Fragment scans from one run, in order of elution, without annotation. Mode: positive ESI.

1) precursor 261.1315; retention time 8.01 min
261.130[100], 203.900[11], 206.124[6], 238.916[5], 113.007[2]

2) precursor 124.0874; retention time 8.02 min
124.085[100], 123.091[41]

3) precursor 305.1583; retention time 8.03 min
305.158[100], 215.129[11], 238.886[9], 282.895[7], 278.889[6], 154.049[4], 287.188[4], 97.064[3], 103.923[2], 170.904[2], 277.015[1]

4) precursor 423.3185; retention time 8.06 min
423.314[100], 360.846[17], 338.893[16], 342.845[14], 378.862[14], 278.908[13], 311.308[11], 389.201[10], 229.949[9], 170.029[8], 288.911[7], 376.895[7], 245.893[7], 377.236[7], 251.079[2]

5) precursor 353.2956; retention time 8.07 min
131.091[100], 261.171[77], 331.307[73], 314.296[72], 349.318[67], 158.964[60], 117.892[55], 222.905[54], 163.117[50], 313.298[50], 334.866[50], 326.930[47], 351.294[43], 242.279[42], 240.918[40], 155.911[14]

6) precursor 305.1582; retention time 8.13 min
305.156[100], 262.898[14], 164.904[12], 93.932[3]

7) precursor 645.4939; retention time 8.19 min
645.490[100], 643.438[44], 642.921[21], 642.424[10], 643.919[4], 643.527[3], 583.419[3], 125.131[2], 456.350[2], 566.339[2], 294.186[2], 643.367[2], 460.807[2], 375.245[2], 508.268[2], 525.428[2], 578.170[2], 582.394[2], 342.823[2], 367.353[1], 427.301[1], 612.534[1], 577.373[1], 528.383[1], 511.393[1], 569.381[1], 399.276[1], 611.415[1]

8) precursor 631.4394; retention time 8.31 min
599.414[100], 631.439[90], 629.456[64], 600.407[42], 557.397[30], 315.142[20], 495.274[11], 379.254[11], 269.103[11], 394.810[9], 540.402[9], 575.535[9], 389.240[9], 371.066[8], 548.331[8], 239.088[8], 613.321[8], 591.256[8], 601.427[8], 364.822[7], 573.736[7], 610.731[7], 319.013[7], 457.232[7], 451.326[6], 446.283[6], 520.811[5], 518.775[5]

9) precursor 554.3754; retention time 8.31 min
551.354[100], 402.282[68], 382.222[67], 458.815[57], 249.052[54], 552.613[50], 527.985[46], 399.283[43], 404.737[43], 479.736[42], 538.006[42], 538.996[42], 416.843[41], 157.130[40], 115.966[39], 240.164[37], 518.843[37], 426.763[34], 241.228[34], 262.188[33], 366.869[32], 373.119[31], 476.807[31], 385.734[27], 454.750[23], 552.026[18], 552.672[15]

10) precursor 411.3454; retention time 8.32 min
411.342[100], 301.141[6], 409.181[5], 308.955[4], 406.476[3], 409.295[3], 341.835[2], 345.819[2], 121.112[1], 137.862[1], 140.138[1]

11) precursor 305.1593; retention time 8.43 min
197.082[100], 286.921[100], 253.903[71], 146.082[28]

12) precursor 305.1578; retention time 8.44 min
305.159[100], 135.084[9], 182.144[9], 281.919[8], 181.100[6], 264.160[6]

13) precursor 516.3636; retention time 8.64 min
516.362[100], 400.170[34], 345.225[33], 438.821[26], 184.893[23], 309.280[22], 258.253[20], 278.910[17], 344.811[16], 422.795[16], 479.769[16], 264.325[14], 482.788[12], 418.819[11], 484.363[10], 190.898[9], 85.102[8]

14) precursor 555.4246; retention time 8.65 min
555.420[100], 553.428[15], 525.370[15], 526.332[12], 342.762[12], 429.267[11], 458.789[10], 278.905[9], 401.822[9], 538.760[9], 552.638[9], 455.328[8], 490.779[8], 536.761[8], 343.769[8], 340.871[7], 521.537[7], 444.774[7], 197.179[6], 526.384[5], 418.818[5], 443.301[5], 197.072[5], 197.031[4], 553.531[3], 369.182[3], 309.130[3], 197.123[2]

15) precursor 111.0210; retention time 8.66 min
97.007[100]

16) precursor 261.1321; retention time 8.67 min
261.134[100], 245.154[13], 124.090[8], 187.047[2]

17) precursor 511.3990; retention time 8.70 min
511.400[100], 509.342[10], 352.792[10], 358.811[10], 354.277[9], 222.911[7], 222.228[5], 439.335[5], 300.877[4], 293.333[3], 293.972[3], 376.773[2], 326.012[2]

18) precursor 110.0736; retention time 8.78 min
110.072[100], 80.101[6]

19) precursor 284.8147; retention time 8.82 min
240.921[100], 135.118[62], 233.896[59], 283.275[53], 218.929[37], 238.913[36], 201.031[33], 233.101[33], 215.885[27], 279.903[21], 200.927[17], 173.138[11]

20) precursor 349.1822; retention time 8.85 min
349.181[100], 133.084[19], 309.173[19], 300.883[14], 307.796[12], 301.886[12], 312.118[5], 163.016[4], 203.062[4]

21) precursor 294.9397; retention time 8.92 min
158.966[100], 90.977[41], 227.951[23], 226.965[21], 90.998[16], 251.908[14]

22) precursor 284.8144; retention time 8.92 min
261.892[100], 220.878[61], 240.922[56], 222.912[54], 228.894[37], 232.856[36], 280.902[35], 233.903[27], 283.062[24], 251.095[8]

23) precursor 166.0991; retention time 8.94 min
139.126[100], 126.054[92], 125.083[83]

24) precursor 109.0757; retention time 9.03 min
109.075[100], 108.518[19], 109.099[15]

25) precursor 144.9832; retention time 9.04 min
121.965[100], 144.985[58], 131.960[17], 134.058[7]

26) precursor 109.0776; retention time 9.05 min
109.079[100], 92.047[23]

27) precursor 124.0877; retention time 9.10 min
124.087[100], 123.092[13], 124.039[3], 123.970[1]

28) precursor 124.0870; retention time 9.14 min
124.087[100], 123.092[10], 124.038[3], 123.964[1]

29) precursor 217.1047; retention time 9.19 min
217.104[100], 82.944[20]

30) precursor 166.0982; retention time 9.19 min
166.099[100], 124.073[14]

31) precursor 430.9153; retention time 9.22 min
226.954[100], 294.928[36], 368.889[35], 225.112[34], 315.097[34], 176.982[30], 222.905[29], 371.227[28], 429.243[27], 363.921[27], 385.238[27], 428.381[26], 261.056[22], 428.227[21], 278.895[20]

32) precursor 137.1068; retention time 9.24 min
137.105[100], 116.944[26], 110.069[21]

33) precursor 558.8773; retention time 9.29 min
498.794[100], 348.887[95], 226.953[86], 512.758[79], 461.815[75], 376.895[72], 322.850[68], 447.294[64], 448.818[64], 478.796[63], 262.907[62], 466.913[57], 300.991[56], 234.903[54], 557.224[53], 468.838[49], 493.459[48], 556.357[48], 455.788[46], 280.918[43], 490.398[43], 321.142[41], 309.909[37], 400.833[35], 491.782[34], 469.383[22], 388.742[20], 436.153[20]

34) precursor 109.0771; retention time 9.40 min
109.076[100], 102.874[5], 99.635[5]

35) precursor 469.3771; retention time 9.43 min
469.380[100], 356.929[51], 265.170[34], 240.928[30], 467.481[28], 287.178[28], 467.351[23], 300.867[21], 422.818[15], 290.101[8]

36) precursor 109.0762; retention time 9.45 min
109.078[100], 108.084[24]

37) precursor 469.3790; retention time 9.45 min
469.376[100], 252.878[14], 422.788[12], 102.046[12], 191.900[12], 467.361[11], 322.860[10], 371.849[10], 380.830[9], 433.863[9], 376.900[9], 378.819[6], 252.160[3]

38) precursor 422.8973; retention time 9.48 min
240.921[100], 280.912[82], 360.853[67], 376.885[49], 308.917[49], 241.148[44], 342.840[41], 302.874[38], 216.917[33], 332.896[33], 322.867[28], 377.896[27], 338.875[25], 285.913[23], 358.859[23], 223.909[23], 379.874[20], 358.148[19], 354.968[17], 279.899[17], 361.838[15], 363.704[14], 243.003[10], 343.784[7], 241.074[5]

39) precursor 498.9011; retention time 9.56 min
226.955[100], 390.854[35], 142.940[30], 302.859[23], 436.857[23], 460.799[22], 177.052[22], 322.870[19], 296.855[17], 341.881[16], 282.863[15], 278.892[15], 338.867[14], 422.798[14], 193.040[7], 100.932[5], 418.503[5]

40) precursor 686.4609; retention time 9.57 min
686.469[100], 615.495[31], 684.478[28], 111.118[22], 133.088[22], 483.784[22], 260.257[21], 669.725[20], 550.767[19], 560.723[19], 484.760[17], 221.222[17], 591.726[17], 193.103[16], 234.191[16], 683.526[16], 680.029[15], 592.779[15], 303.138[15], 213.112[14], 444.775[14], 518.461[14], 638.409[14], 521.043[14], 593.365[14], 403.250[13], 622.458[13], 81.071[12]

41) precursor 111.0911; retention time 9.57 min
78.172[100]

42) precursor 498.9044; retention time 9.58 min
226.948[100], 90.977[77], 322.868[71], 496.409[43], 390.866[36], 362.924[33], 226.975[29], 340.880[29], 383.876[28], 387.828[28], 436.914[25], 333.183[25], 390.912[25], 365.037[23], 436.862[17], 368.814[17], 425.775[16], 384.102[11], 282.877[6]

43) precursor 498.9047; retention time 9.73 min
226.952[100], 294.954[36], 390.864[31], 322.873[30], 362.939[30], 264.865[25], 222.908[25], 305.879[25], 436.862[21], 365.136[16], 497.253[16], 496.085[15], 437.848[14], 158.108[6]

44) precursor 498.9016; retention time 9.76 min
226.953[100], 158.965[50], 436.855[36], 208.890[29], 362.923[26], 300.882[25], 294.923[24], 340.875[22], 363.861[22], 390.848[20], 361.268[19], 339.874[17], 322.866[17], 430.901[15], 428.973[14], 497.189[13], 422.355[5], 432.939[4]

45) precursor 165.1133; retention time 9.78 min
165.110[100], 124.085[34], 150.073[30]

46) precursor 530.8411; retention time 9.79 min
226.952[100], 393.211[37], 227.003[33], 258.934[32], 460.350[31], 510.976[28], 362.967[27], 262.868[24], 256.956[24], 396.873[22], 222.905[21], 352.949[21], 482.724[17], 294.940[17], 442.308[15], 152.854[7], 463.819[4]

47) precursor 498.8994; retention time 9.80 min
226.953[100], 294.943[31], 90.977[19], 218.941[15], 368.864[14], 322.939[14], 450.175[14], 395.132[14], 390.848[13], 362.926[12], 158.970[12], 451.952[12], 366.864[12], 222.915[11], 223.138[11], 147.108[11], 432.935[8], 287.119[7], 436.860[7], 496.417[5], 319.669[4], 304.717[4]

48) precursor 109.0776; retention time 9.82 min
109.076[100]

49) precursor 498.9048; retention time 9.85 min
322.865[100], 158.962[95], 226.950[94], 436.856[52], 330.199[40], 390.850[40], 278.904[30], 300.896[28], 436.823[28], 367.208[26], 341.882[26], 432.304[22], 291.962[21], 305.062[18], 432.070[12], 240.889[10], 308.712[7], 435.013[7], 305.189[5]

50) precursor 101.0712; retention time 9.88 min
101.071[100], 101.047[11]

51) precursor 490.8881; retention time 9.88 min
226.953[100], 348.899[58], 222.908[53], 242.909[45], 240.919[39], 428.837[36], 308.902[34], 376.895[32], 260.782[31], 398.852[30], 380.820[29], 400.838[29], 251.053[24], 444.882[23], 382.832[23], 342.841[23], 330.881[22], 426.098[21], 488.418[20], 280.916[20], 426.811[19], 489.311[16], 241.912[13], 401.833[12], 129.892[7], 395.911[7], 309.910[6], 444.756[4]

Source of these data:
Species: Homo sapiens
Mass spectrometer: maXis
Study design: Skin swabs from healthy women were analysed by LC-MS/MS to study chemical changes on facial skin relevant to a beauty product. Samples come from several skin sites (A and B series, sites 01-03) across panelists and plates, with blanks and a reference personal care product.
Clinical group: healthy
Material: facial skin swab
Extract: ethanol-water 1:1
Method: C18 reverse phase, ESI positive, maXis
Dataset: Shiseido skin samples
Accession: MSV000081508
